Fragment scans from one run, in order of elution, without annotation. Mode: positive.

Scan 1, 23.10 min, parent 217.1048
peak_mz;intensity %
217.104;100.0
97.976;91.3
128.873;70.1
151.882;57.6
144.916;52.0
128.940;42.1
84.958;37.1
94.940;36.5
113.906;30.4
170.866;20.1
148.060;18.2
148.980;16.6
136.929;15.5
96.965;9.2
114.967;8.3
148.992;7.5
172.861;6.7
98.010;6.3
128.903;6.3
128.918;5.6
135.081;5.6
94.964;4.0
144.952;3.0
133.104;2.0

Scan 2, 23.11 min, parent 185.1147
peak_mz;intensity %
96.960;100.0
98.962;70.2
84.959;59.5
99.968;27.9
101.965;25.3
72.958;22.0
95.083;20.2
136.982;15.9
143.994;15.6
104.954;15.0
85.945;14.1
131.067;14.1
105.941;13.9
114.983;13.8
100.973;13.1
81.068;13.0
96.939;12.3
72.938;11.0
97.961;9.5
149.010;8.3
116.067;7.3
140.910;7.2
153.977;6.7
97.016;5.3
142.973;3.9
85.047;3.0
140.926;2.8
63.928;2.7

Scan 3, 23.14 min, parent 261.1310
peak_mz;intensity %
261.129;100.0
84.960;37.6
179.924;35.2
151.920;22.2
231.860;21.9
134.892;21.5
97.971;12.7
128.872;12.1
139.161;7.0
188.904;6.7
157.858;4.5
178.148;2.8
178.077;2.5
183.910;2.3
134.927;1.3
179.983;1.1
134.952;1.1
231.923;1.1
221.266;0.8
98.013;0.7

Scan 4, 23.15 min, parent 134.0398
peak_mz;intensity %
60.986;100.0
92.900;49.3
76.998;38.5
80.048;38.3
75.001;37.5
88.014;29.8
64.928;28.7
95.010;25.4
91.054;25.3
93.058;14.9
102.011;12.2
119.035;10.6
88.040;5.3
77.029;2.9
75.028;2.6
61.027;2.0
91.090;1.9
92.965;1.8
95.053;1.6
91.109;1.4

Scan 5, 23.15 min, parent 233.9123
peak_mz;intensity %
84.960;100.0
110.068;29.6
102.055;14.3
111.892;13.8
160.071;10.1
72.935;9.6
145.016;7.4
111.968;5.1
149.907;4.5
84.999;4.4
223.846;4.2
173.930;3.8
101.937;3.0
223.867;1.8
123.085;1.4
85.014;1.3
110.108;1.2

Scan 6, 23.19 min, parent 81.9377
peak_mz;intensity %
65.966;100.0

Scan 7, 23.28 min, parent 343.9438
peak_mz;intensity %
136.061;100.0
72.081;44.9
251.786;42.5
324.215;37.1
225.824;31.1
160.932;24.2
301.870;23.5
120.964;21.8
84.082;20.4
337.786;13.4
121.153;13.0
271.794;10.4
278.138;8.9
266.857;7.4
324.291;5.8
160.957;5.8
251.857;4.8
251.307;3.8
285.217;3.8
106.884;3.8
294.352;2.5
324.306;2.1
136.127;1.7

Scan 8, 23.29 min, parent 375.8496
peak_mz;intensity %
309.243;100.0
307.254;86.8
128.872;85.4
333.161;56.1
272.067;50.1
334.790;44.2
340.863;44.2
347.716;42.1
153.059;38.7
242.848;38.2
311.864;35.8
313.835;33.2
136.062;32.1
279.292;31.2
315.883;23.9
246.296;20.1
209.872;19.3
307.822;15.4
284.759;15.2
272.173;14.2
309.295;13.7
286.729;7.2
307.321;7.2
209.890;4.4
242.895;3.6
329.020;3.6
128.938;3.6
309.319;3.6

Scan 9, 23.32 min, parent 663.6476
peak_mz;intensity %
582.583;100.0
248.076;77.2
105.034;64.2
512.752;44.5
618.611;43.0
612.090;40.5
192.050;36.0
585.992;35.0
551.326;20.7
574.794;17.8
601.643;17.7
620.652;17.5
451.260;14.6
589.901;13.0
187.175;11.8
248.118;10.8
452.941;9.2
582.685;6.0
192.088;3.2

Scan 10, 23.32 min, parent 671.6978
peak_mz;intensity %
68.027;100.0
136.063;82.5
613.661;66.6
632.859;65.3
586.910;58.9
165.055;54.7
606.574;50.7
540.138;35.6
654.681;32.8
612.682;32.4
629.531;28.0
165.111;20.6
551.679;19.7
582.249;13.0
68.049;11.5
640.090;10.2
591.333;10.1
399.994;9.5
177.063;7.6
68.060;7.0
606.635;6.5
220.987;6.3
136.113;5.7
439.886;3.9
632.980;3.8

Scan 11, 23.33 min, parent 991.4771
peak_mz;intensity %
927.042;100.0
961.499;92.8
475.290;77.6
897.136;69.7
915.382;53.6
946.380;47.8
90.977;42.3
902.920;39.8
941.466;32.7
889.394;16.5
889.241;15.5
231.060;15.0
403.331;14.6
973.512;13.2
283.281;12.1
943.900;10.1
650.320;10.1
299.944;9.6
961.597;9.0
735.319;9.0
927.172;9.0
919.065;8.9
927.363;7.2
787.028;7.2
897.471;6.8
794.473;6.5
805.613;5.7
900.439;4.2

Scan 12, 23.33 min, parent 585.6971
peak_mz;intensity %
437.238;100.0
487.039;99.3
520.138;79.8
440.887;40.3
487.084;19.4
520.709;19.1
552.625;16.7
520.195;13.3
231.949;12.7
450.921;12.3
520.735;10.2
527.705;8.6
556.039;7.8
475.236;5.6
238.303;5.0
92.921;3.4
487.164;3.3
464.662;2.8

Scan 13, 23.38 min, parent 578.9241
peak_mz;intensity %
136.060;100.0
194.938;83.6
492.713;70.8
85.028;68.4
97.025;67.2
384.867;62.4
227.949;42.3
513.187;39.7
534.149;34.9
314.386;31.7
453.186;27.8
560.322;25.9
534.649;24.0
562.358;23.3
476.162;23.2
509.169;21.0
560.908;20.2
222.143;19.0
464.070;16.9
493.388;15.8
492.032;14.5
492.151;10.8
502.978;10.5
450.154;10.0
409.871;8.6
558.076;8.4
408.922;8.0
489.690;7.9

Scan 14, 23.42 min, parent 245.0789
peak_mz;intensity %
171.922;100.0
176.054;64.9
201.839;63.5
109.872;49.6
97.066;41.4
166.877;40.3
182.893;30.2
207.816;26.6
185.845;23.6
176.069;19.3
185.887;15.2
171.948;14.6
185.901;11.5
186.129;9.9
201.881;4.3
109.906;3.7
129.896;3.3
201.909;2.0

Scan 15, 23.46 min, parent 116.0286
peak_mz;intensity %
72.937;100.0
87.945;68.3
73.027;61.3
86.016;57.5
75.003;45.3
72.079;29.1
60.985;25.4
89.939;13.3
73.051;8.1
72.965;5.1
73.066;4.3
68.101;3.9
75.031;2.7
87.985;2.4
73.090;1.9
103.884;1.6

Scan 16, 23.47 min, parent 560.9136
peak_mz;intensity %
136.061;100.0
156.057;71.4
407.842;62.7
137.065;60.5
178.071;52.1
487.197;41.1
498.761;29.6
249.042;23.2
530.670;19.7
476.908;18.8
306.313;16.1
254.238;12.3
370.377;9.3
241.285;7.2
137.127;3.6
136.113;3.3
487.263;3.2
449.408;3.2
156.125;2.2

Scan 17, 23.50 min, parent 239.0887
peak_mz;intensity %
84.959;100.0
68.049;47.4
156.889;38.8
158.897;33.6
203.873;26.7
170.861;20.9
172.862;19.5
180.897;17.8
156.922;6.1
215.253;5.7
85.001;3.9
68.085;2.6
203.922;2.4

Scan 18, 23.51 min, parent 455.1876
peak_mz;intensity %
455.187;100.0
369.403;42.1
84.958;35.0
426.711;30.7
343.790;20.4
134.931;18.2
361.232;15.5
234.821;15.4
176.057;14.9
353.818;14.1
409.878;8.7
396.789;8.0
155.945;5.4
87.976;5.4
271.239;5.3
408.500;4.8
362.047;4.4
81.075;4.0
391.874;3.6
254.726;3.3
397.803;3.0
309.117;2.8
362.217;2.7
84.995;2.6
337.319;2.4
242.251;2.4
345.794;2.2
134.980;1.1

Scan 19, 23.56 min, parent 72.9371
peak_mz;intensity %
61.223;100.0

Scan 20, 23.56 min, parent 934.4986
peak_mz;intensity %
888.440;100.0
890.698;74.3
792.904;52.2
861.451;47.0
871.459;40.8
359.764;28.6
603.894;25.3
916.495;22.7
801.184;18.1
803.799;16.8
461.025;16.4
446.346;16.3
917.716;14.2
848.582;14.0
878.371;12.6
888.517;11.2
874.649;9.9
871.537;5.8
861.512;5.6
275.780;4.5

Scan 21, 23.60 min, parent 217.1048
peak_mz;intensity %
96.960;100.0
111.870;87.2
217.101;55.7
114.971;49.6
82.063;49.0
174.077;34.6
93.975;30.3
97.959;22.7
136.932;22.5
136.983;21.7
137.110;15.8
113.905;15.5
129.027;9.1
82.083;8.4
138.058;6.7
185.076;5.3
111.924;2.9

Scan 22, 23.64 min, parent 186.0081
peak_mz;intensity %
96.961;100.0
73.944;13.9
100.959;12.8
72.939;11.6
68.013;7.0
97.960;6.9
124.957;6.6
99.956;6.5
113.966;5.9
84.947;5.8
124.121;3.8
84.961;3.7
114.970;3.6
149.903;3.4
101.965;2.8
85.946;2.8
101.938;2.6
98.963;2.5
103.953;1.9
97.979;1.7
74.942;1.3
144.914;1.3
97.016;1.1

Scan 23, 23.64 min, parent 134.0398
peak_mz;intensity %
76.026;100.0
92.903;91.7
62.981;76.7
122.081;64.1
105.951;61.4
118.920;58.3
75.000;42.8
86.019;35.3
72.985;22.9
118.952;5.3
76.073;3.8
105.995;2.7
86.061;2.3

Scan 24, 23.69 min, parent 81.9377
peak_mz;intensity %
81.938;100.0
76.891;8.3

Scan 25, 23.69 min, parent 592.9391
peak_mz;intensity %
152.055;100.0
560.919;97.4
231.071;59.3
136.060;49.7
137.065;46.1
366.917;45.4
462.873;38.7
576.908;38.1
446.874;36.0
445.870;31.3
232.062;29.5
196.873;28.0
506.673;27.5
494.377;25.9
563.646;25.7
400.982;22.7
146.978;21.7
548.048;21.2
561.245;16.3
467.163;14.2
461.047;13.4
156.913;13.3
561.920;13.3
422.862;12.4
384.464;11.5
517.701;10.6
515.690;10.6
494.712;9.8

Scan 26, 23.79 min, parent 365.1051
peak_mz;intensity %
136.060;100.0
292.867;52.1
235.871;29.0
325.856;15.8
330.844;11.7
271.869;11.5
330.823;9.1
136.127;5.6
276.824;5.6
276.807;4.9
91.118;4.6
136.103;4.3
109.035;4.0
307.987;4.0
325.908;3.0
292.948;2.5

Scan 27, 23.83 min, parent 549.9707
peak_mz;intensity %
136.061;100.0
169.988;74.1
465.707;69.1
426.195;54.8
472.671;43.1
495.175;28.3
269.316;19.4
378.891;16.5
137.923;16.4
515.721;15.9
442.750;15.0
513.950;14.0
305.194;8.7
465.780;7.1
338.131;7.0
472.721;7.0
260.302;6.8
532.479;6.5
531.952;5.9
137.936;5.2
170.042;3.5
426.289;3.0
515.801;3.0

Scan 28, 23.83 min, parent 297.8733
peak_mz;intensity %
136.063;100.0
93.973;97.4
240.059;84.5
257.888;83.8
164.053;77.8
233.861;75.0
206.064;63.6
195.888;51.4
227.884;33.2
125.961;16.3
93.997;13.9
254.160;10.2
136.095;8.6
249.962;8.6
195.921;8.4
94.015;5.3
257.949;4.8
240.100;4.7

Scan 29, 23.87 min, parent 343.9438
peak_mz;intensity %
243.304;100.0
130.104;82.2
178.073;70.5
299.779;48.7
168.134;42.5
248.855;29.9
69.033;23.2
232.867;19.9
211.913;18.0
310.875;13.6
136.062;11.5
235.963;7.6
183.905;6.6
248.899;6.0
321.085;5.5
201.172;5.0
168.196;4.8
69.049;4.4

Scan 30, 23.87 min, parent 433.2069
peak_mz;intensity %
284.819;100.0
249.869;85.1
387.720;63.6
332.748;53.9
314.760;51.0
173.092;50.0
398.722;34.0
288.913;29.1
347.829;27.5
136.059;23.8
342.822;20.3
176.217;19.0
97.027;17.1
314.788;17.1
207.169;13.8
249.907;9.2
359.764;8.5
387.771;8.4
249.929;6.0
120.948;4.6
173.156;3.7

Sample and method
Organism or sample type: Homo sapiens
MS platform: 6540 Q-TOF LC/MS
Time: 16 h
Material: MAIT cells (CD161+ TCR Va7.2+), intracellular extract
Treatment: anti-CD3/CD28 antibodies
Title: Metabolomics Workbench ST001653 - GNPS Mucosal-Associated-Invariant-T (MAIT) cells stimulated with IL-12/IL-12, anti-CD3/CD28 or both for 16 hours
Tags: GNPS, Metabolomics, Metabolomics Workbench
